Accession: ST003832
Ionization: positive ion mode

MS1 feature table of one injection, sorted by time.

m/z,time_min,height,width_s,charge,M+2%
110.024,2.60,3.4e5,35,-,-
506.116,2.60,2.2e5,50,-,-
451.123,2.60,1.6e5,70,-,-
264.118,2.60,1.3e5,6,-,-
113.035,2.60,1.2e5,23,-,-
89.060,2.60,1.0e5,32,-,-
183.113,2.60,8.7e4,33,-,-
287.087,2.60,7.0e4,27,-,-
244.022,2.60,5.4e4,12,-,-
524.139,2.62,4.3e5,53,-,-
496.127,2.62,1.8e5,48,-,-
545.069,2.62,1.8e5,38,-,-
523.143,2.62,1.1e5,41,-,-
859.601,2.62,6.4e4,11,-,-
156.138,2.62,5.4e4,33,-,-
491.060,2.65,2.1e5,60,-,-
528.098,2.65,1.9e5,56,-,-
574.104,2.65,1.2e5,50,-,-
260.076,2.65,1.0e5,30,-,-
497.068,2.65,7.4e4,24,-,-
298.096,2.65,7.4e4,26,-,-
259.042,2.65,6.7e4,11,-,-
284.294,2.65,5.9e4,33,-,-
130.086,2.68,2.2e5,36,-,-
269.074,2.68,1.8e5,21,-,-
100.076,2.68,1.5e5,41,-,-
199.144,2.68,1.2e5,33,-,-
228.098,2.68,6.0e4,20,-,-
86.060,2.68,5.2e4,20,-,-
522.087,2.70,4.8e5,26,1,-
189.059,2.70,2.9e5,32,-,-
332.331,2.70,2.2e5,45,-,-
508.116,2.70,1.8e5,54,-,-
565.165,2.70,1.4e5,94,-,-
197.128,2.70,1.0e5,51,-,-
230.066,2.70,6.8e4,38,-,-
573.108,2.70,6.5e4,29,-,-
262.092,2.70,6.3e4,35,-,-
628.537,2.70,5.2e4,14,-,-
677.216,2.70,4.4e4,8,-,-
491.081,2.73,1.2e5,23,-,-
525.143,2.73,9.0e4,48,-,-
292.028,2.73,8.3e4,15,-,-
142.050,2.73,6.8e4,18,-,-
139.050,2.75,1.3e5,54,-,-
327.066,2.75,1.2e5,26,-,-
176.055,2.75,1.1e5,23,-,-
610.176,2.75,9.2e4,48,-,-
457.076,2.75,8.6e4,38,-,-
487.130,2.75,7.4e4,20,-,-
174.040,2.75,6.9e4,30,-,-
143.045,2.75,6.4e4,12,-,-
453.104,2.75,5.7e4,23,-,-
155.118,2.75,5.5e4,14,-,-
816.644,2.75,5.3e4,15,-,-
227.139,2.75,5.0e4,20,-,-
223.092,2.78,2.4e5,32,-,-
443.059,2.78,1.7e5,65,-,-
436.136,2.78,1.3e5,17,-,-
228.086,2.78,1.2e5,33,-,-
495.131,2.78,1.0e5,48,-,-
303.082,2.78,7.0e4,18,-,-
420.094,2.78,6.5e4,17,-,-
125.090,2.78,4.4e4,21,-,-
518.188,2.80,2.2e5,47,-,-
208.154,2.80,1.5e5,38,-,-
229.082,2.80,1.0e5,41,-,-
104.034,2.80,8.1e4,35,-,-
229.154,2.80,7.2e4,33,-,-
157.097,2.80,6.4e4,26,-,-
191.066,2.80,4.6e4,20,-,-
486.126,2.83,4.4e5,30,-,-
204.050,2.83,2.3e5,23,-,-
202.180,2.83,1.6e5,44,-,-
169.097,2.83,1.1e5,32,-,-
414.141,2.83,5.7e4,11,-,-
222.061,2.85,2.0e5,23,-,-
485.129,2.85,1.1e5,30,-,-
256.092,2.88,4.4e5,27,-,-
469.073,2.88,1.7e5,23,-,-
721.140,2.88,1.3e5,35,-,-
537.185,2.88,1.2e5,15,-,-
574.178,2.88,9.4e4,12,-,-
753.165,2.88,8.6e4,20,-,-
161.044,2.88,8.3e4,21,-,-
239.087,2.88,7.9e4,21,-,-
74.060,2.88,6.4e4,23,-,-
111.055,2.88,6.0e4,41,-,-
442.064,2.88,5.9e4,14,-,-
509.128,2.88,5.3e4,9,-,-
415.064,2.90,3.7e5,33,1,-
446.095,2.90,2.6e5,23,-,-
510.123,2.90,2.6e5,32,-,-
367.134,2.90,2.3e5,21,-,-
463.065,2.90,1.4e5,24,-,-
482.131,2.90,1.3e5,12,-,-
205.051,2.90,1.1e5,23,-,-
375.072,2.90,1.1e5,24,-,-
414.068,2.90,9.8e4,20,-,-
506.171,2.90,9.2e4,38,-,-
227.066,2.90,7.7e4,21,-,-
774.152,2.90,7.1e4,36,-,-
396.113,2.90,6.5e4,29,-,-
228.123,2.90,6.0e4,18,-,-
906.598,2.90,5.5e4,20,-,-
99.055,2.90,5.2e4,29,-,-
702.540,2.90,4.4e4,11,-,-
346.076,2.93,4.9e5,20,1,-
541.216,2.93,1.9e5,41,-,-
542.152,2.93,1.9e5,21,-,-
290.069,2.93,1.2e5,18,-,-
145.030,2.93,1.1e5,27,-,-
514.157,2.93,1.1e5,17,-,-
716.184,2.93,9.4e4,41,-,-
437.121,2.93,7.8e4,14,-,-
141.102,2.93,7.2e4,15,-,-
496.147,2.93,6.8e4,14,-,-
167.093,2.93,6.7e4,9,-,-
431.038,2.93,6.3e4,15,-,-
455.132,2.93,6.1e4,8,-,-
468.133,2.93,6.0e4,11,-,-
905.247,2.93,5.9e4,9,-,-
840.571,2.93,5.9e4,12,-,-
305.303,2.95,1.3e5,42,-,-
487.159,2.95,1.1e5,32,-,-
188.128,2.95,9.8e4,30,-,-
185.128,2.95,8.6e4,20,-,-
142.123,2.95,8.0e4,18,-,-
182.092,2.95,6.9e4,20,-,-
246.170,2.95,6.8e4,8,-,-
451.137,2.95,6.4e4,9,-,-
479.131,2.95,5.2e4,11,-,-
264.107,2.98,3.6e5,36,-,-
160.060,2.98,1.4e5,84,-,-
775.147,2.98,1.2e5,41,-,-
426.104,2.98,8.0e4,15,-,-
328.050,2.98,6.9e4,23,-,-
87.399,3.00,1.5e5,24,-,-
248.113,3.00,1.2e5,38,-,-
84.620,3.00,1.2e5,50,-,-
255.170,3.00,9.8e4,18,-,-
216.086,3.00,8.8e4,29,-,-
504.172,3.00,7.6e4,39,-,-
369.102,3.00,7.6e4,18,-,-
706.585,3.00,6.7e4,8,-,-
887.563,3.00,6.4e4,15,-,-
663.453,3.00,6.1e4,36,-,-
537.166,3.00,5.6e4,6,-,-
597.159,3.00,5.5e4,9,-,-
198.076,3.03,4.2e5,20,-,-
556.167,3.03,1.2e5,74,-,-
277.218,3.03,8.9e4,30,-,-
156.029,3.03,8.5e4,48,-,-
528.173,3.03,7.8e4,17,-,-
230.102,3.03,5.5e4,9,-,-
184.108,3.05,3.7e5,15,-,-
218.066,3.05,2.6e5,35,-,-
170.118,3.05,2.2e5,29,-,-
216.050,3.05,1.8e5,35,-,-
170.092,3.05,9.7e4,15,-,-
473.139,3.05,8.9e4,44,-,-
306.081,3.05,8.8e4,21,-,-
629.183,3.05,8.6e4,18,-,-
572.162,3.05,7.9e4,14,-,-
200.055,3.05,7.5e4,74,-,-
863.627,3.05,7.0e4,27,-,-
180.066,3.05,6.7e4,17,-,-
282.099,3.05,5.8e4,14,-,-
234.097,3.08,4.9e5,36,-,-
474.090,3.08,4.8e5,83,-,-
246.097,3.08,3.1e5,32,-,-
146.980,3.08,2.6e5,78,-,-
711.186,3.08,1.3e5,24,-,-
172.060,3.08,9.8e4,69,-,-
246.060,3.10,2.4e5,21,-,-
132.066,3.10,1.2e5,149,-,-
243.684,3.10,9.3e4,12,-,-
567.135,3.13,1.7e5,27,-,-
535.110,3.13,6.9e4,21,-,-
84.044,3.13,6.0e4,17,-,-
708.543,3.13,5.6e4,11,-,-
422.157,3.15,3.2e5,11,-,-
271.063,3.15,2.8e5,26,-,-
255.033,3.15,2.8e5,21,-,-
157.170,3.15,2.7e5,60,-,-
628.168,3.15,2.6e5,17,-,-
364.104,3.15,2.6e5,14,-,-
380.134,3.15,2.5e5,12,-,-
277.015,3.15,2.2e5,33,-,-
412.125,3.15,1.9e5,27,-,-
657.179,3.15,1.8e5,21,-,-
345.097,3.15,1.7e5,11,-,-
350.124,3.15,1.5e5,14,-,-
627.172,3.15,1.5e5,11,-,-
562.427,3.15,1.5e5,11,-,-
414.141,3.15,1.4e5,21,-,-
352.121,3.15,1.2e5,8,-,-
428.105,3.15,1.0e5,15,-,-
600.175,3.15,1.0e5,12,-,-
386.086,3.15,9.9e4,9,-,-
477.091,3.15,9.9e4,51,-,-
186.040,3.15,8.3e4,8,-,-
660.195,3.15,8.2e4,9,-,-
254.037,3.15,7.2e4,11,-,-
705.526,3.15,7.1e4,20,-,-
483.167,3.18,3.5e5,11,-,-
423.141,3.18,2.8e5,12,-,-
187.108,3.18,2.5e5,20,-,-
294.098,3.18,2.5e5,12,-,-
588.137,3.18,2.0e5,9,-,-
330.084,3.18,2.0e5,11,-,-
249.077,3.18,1.9e5,12,-,-
366.155,3.18,1.8e5,11,-,-
347.054,3.18,1.6e5,12,-,-
587.141,3.18,1.5e5,6,-,-
276.076,3.18,1.3e5,8,-,-
398.145,3.18,1.1e5,14,-,-
454.099,3.18,1.0e5,36,-,-
219.067,3.18,9.8e4,8,-,-
350.037,3.18,9.4e4,20,-,-
446.157,3.18,9.0e4,9,-,-
421.161,3.18,7.5e4,8,-,-
245.194,3.18,5.7e4,15,-,-
133.049,3.20,3.1e5,15,-,-
435.053,3.20,2.2e5,20,-,-
137.071,3.20,1.5e5,32,-,-
434.057,3.20,1.4e5,11,-,-
139.087,3.20,1.3e5,72,-,-
159.046,3.20,1.2e5,11,-,-
368.099,3.20,1.1e5,18,-,-
231.067,3.20,1.0e5,14,-,-
188.019,3.20,9.0e4,21,-,-
141.035,3.20,8.3e4,12,-,-
404.101,3.20,7.4e4,12,-,-
347.144,3.23,2.4e5,11,-,-
342.134,3.23,2.3e5,18,-,-
240.086,3.23,1.3e5,14,-,-
447.130,3.23,1.2e5,12,-,-
202.090,3.23,1.0e5,39,-,-
270.315,3.23,1.0e5,72,-,-
396.130,3.23,8.7e4,29,-,-
177.056,3.23,8.1e4,9,-,-
386.073,3.23,8.0e4,14,-,-
486.089,3.23,6.9e4,12,-,-
185.099,3.23,6.7e4,17,-,-
689.557,3.23,6.7e4,18,-,-
395.146,3.25,3.7e5,17,-,-
275.087,3.25,3.6e5,23,-,-
512.159,3.25,2.4e5,14,-,-
207.074,3.25,1.6e5,18,-,-
397.113,3.25,1.4e5,29,-,-
201.056,3.25,1.1e5,26,-,-
393.159,3.25,8.6e4,27,-,-
153.066,3.25,7.1e4,63,-,-
319.082,3.28,5.0e5,18,1,-
359.075,3.28,4.8e5,18,-,-
457.098,3.28,1.4e5,20,-,-
318.087,3.28,1.2e5,17,-,-
186.089,3.28,1.0e5,33,-,-
458.093,3.30,2.7e5,29,-,-
178.071,3.30,1.8e5,24,-,-
185.101,3.30,1.0e5,27,-,-
259.062,3.30,8.7e4,14,-,-
202.071,3.33,4.0e5,26,-,-
245.076,3.33,2.8e5,47,-,-
149.071,3.33,1.5e5,27,-,-
113.075,3.33,1.1e5,8,-,-
271.044,3.33,1.0e5,32,-,-
497.190,3.33,7.8e4,15,-,-
213.123,3.33,7.4e4,54,-,-
280.136,3.33,6.3e4,12,-,-
227.183,3.33,5.7e4,32,-,-
357.087,3.33,5.5e4,9,-,-
152.071,3.35,2.3e5,26,-,-
222.097,3.35,2.2e5,18,-,-
371.124,3.35,1.6e5,15,-,-
358.078,3.35,1.3e5,15,-,-
271.109,3.35,1.3e5,15,-,-
146.118,3.35,1.3e5,24,-,-
114.068,3.35,1.2e5,23,-,-
409.126,3.35,9.9e4,24,-,-
426.104,3.35,9.6e4,21,-,-
372.129,3.35,9.6e4,12,-,-
463.049,3.35,7.8e4,17,-,-
287.056,3.35,6.9e4,11,-,-
284.294,3.35,6.3e4,14,-,-
161.045,3.35,5.6e4,12,-,-
163.075,3.35,5.0e4,12,-,-
101.071,3.38,2.7e5,46,-,-
113.067,3.38,1.2e5,14,-,-
185.083,3.38,9.4e4,27,-,-
236.076,3.38,6.4e4,29,-,-
217.107,3.38,6.1e4,11,-,-
113.039,3.38,5.4e4,8,-,-
260.076,3.40,1.0e5,58,-,-
142.050,3.40,9.9e4,38,-,-
156.077,3.40,9.0e4,18,-,-
273.071,3.40,8.6e4,20,-,-
219.097,3.43,5.0e5,35,-,-
214.071,3.43,3.3e5,33,-,-
190.050,3.43,6.9e4,34,-,-
131.034,3.43,6.0e4,11,-,-
300.201,3.43,5.4e4,17,-,-
289.072,3.45,3.2e5,18,-,-
168.066,3.45,1.7e5,24,-,-
218.102,3.48,9.9e4,55,-,-
256.175,3.50,9.3e4,27,-,-
207.124,3.50,8.1e4,43,-,-
428.084,3.50,6.8e4,14,-,-
248.076,3.50,6.1e4,21,-,-
271.074,3.53,3.6e5,27,1,-
244.081,3.53,8.2e4,21,-,-
174.076,3.55,2.1e5,39,-,-
340.104,3.55,1.1e5,30,-,-
343.063,3.55,8.9e4,21,-,-
457.146,3.55,8.0e4,12,-,-
375.120,3.55,6.7e4,14,-,-
371.315,3.55,6.3e4,11,-,-
523.205,3.58,1.5e5,17,-,-
243.097,3.58,1.4e5,39,-,-
212.149,3.58,9.6e4,19,-,-
234.133,3.58,7.4e4,31,-,-
147.092,3.58,7.3e4,20,-,-
123.092,3.58,6.1e4,15,-,-
271.092,3.60,2.8e5,66,-,-
150.076,3.60,1.6e5,34,-,-
237.196,3.60,7.5e4,48,-,-
773.622,3.60,6.2e4,33,-,-
116.143,3.60,4.6e4,7,-,-
198.087,3.63,9.1e4,27,-,-
509.130,3.63,8.8e4,13,-,-
278.086,3.63,8.2e4,81,-,-
156.065,3.63,8.1e4,39,-,-
757.555,3.63,7.2e4,16,-,-
270.108,3.63,6.7e4,16,-,-
111.055,3.63,6.4e4,24,-,-
838.557,3.63,5.9e4,15,-,-
217.107,3.63,5.8e4,19,-,-
217.064,3.65,2.7e5,34,-,-
309.226,3.65,9.3e4,27,-,-
488.178,3.65,8.0e4,15,-,-
751.543,3.65,7.1e4,7,-,-
86.060,3.65,6.3e4,42,-,-
229.199,3.65,5.4e4,17,-,-
89.842,3.65,5.2e4,10,-,-
686.191,3.68,1.0e5,30,-,-
250.092,3.68,9.4e4,42,-,-
392.129,3.68,8.0e4,13,-,-
646.180,3.68,7.6e4,36,-,-
280.136,3.68,7.3e4,16,-,-
797.585,3.68,6.5e4,9,-,-
284.294,3.68,5.8e4,10,-,-
798.595,3.68,5.3e4,10,-,-
377.262,3.68,5.0e4,13,-,-
632.183,3.70,3.0e5,39,-,-
155.045,3.70,2.1e5,28,-,-
337.128,3.70,1.4e5,31,-,-
664.209,3.70,1.3e5,34,-,-
272.087,3.70,1.0e5,31,-,-
793.592,3.70,7.0e4,10,-,-
811.667,3.70,6.6e4,18,-,-
854.566,3.70,6.1e4,15,-,-
396.113,3.70,5.5e4,13,-,-
123.100,3.73,8.5e4,36,-,-
249.071,3.73,8.1e4,19,-,-
226.118,3.73,8.0e4,24,-,-
542.152,3.73,6.7e4,7,-,-
426.141,3.73,6.7e4,10,-,-
223.092,3.73,6.6e4,25,-,-
740.520,3.73,6.4e4,9,-,-
215.102,3.75,5.0e5,34,1,-
252.107,3.75,4.7e5,25,-,-
284.060,3.75,1.9e5,42,-,-
213.087,3.75,1.1e5,49,-,-
672.176,3.75,5.9e4,7,-,-
366.120,3.78,1.7e5,46,-,-
633.186,3.78,8.0e4,27,-,-
227.102,3.78,7.4e4,21,-,-
153.066,3.78,5.8e4,12,-,-
230.065,3.80,1.1e5,57,-,-
95.024,3.80,8.4e4,24,-,-
72.044,3.83,2.3e5,28,-,-
180.022,3.83,1.8e5,46,-,-
74.060,3.83,1.1e5,34,-,-
90.091,3.83,7.7e4,15,-,-
419.097,3.83,6.7e4,18,-,-
163.133,3.83,5.9e4,6,-,-
180.078,3.85,4.2e5,45,-,-
180.073,3.85,8.5e4,28,-,-
205.086,3.85,6.4e4,9,-,-
420.094,3.88,2.5e5,48,-,-
301.102,3.88,2.3e5,19,-,-
650.193,3.88,1.9e5,34,-,-
368.135,3.88,9.4e4,12,-,-
200.092,3.88,8.5e4,21,-,-
163.075,3.88,6.6e4,18,-,-
839.632,3.88,6.6e4,28,-,-
180.080,3.90,3.7e5,24,-,-
180.150,3.90,1.8e5,22,-,-
356.135,3.90,1.7e5,15,-,-
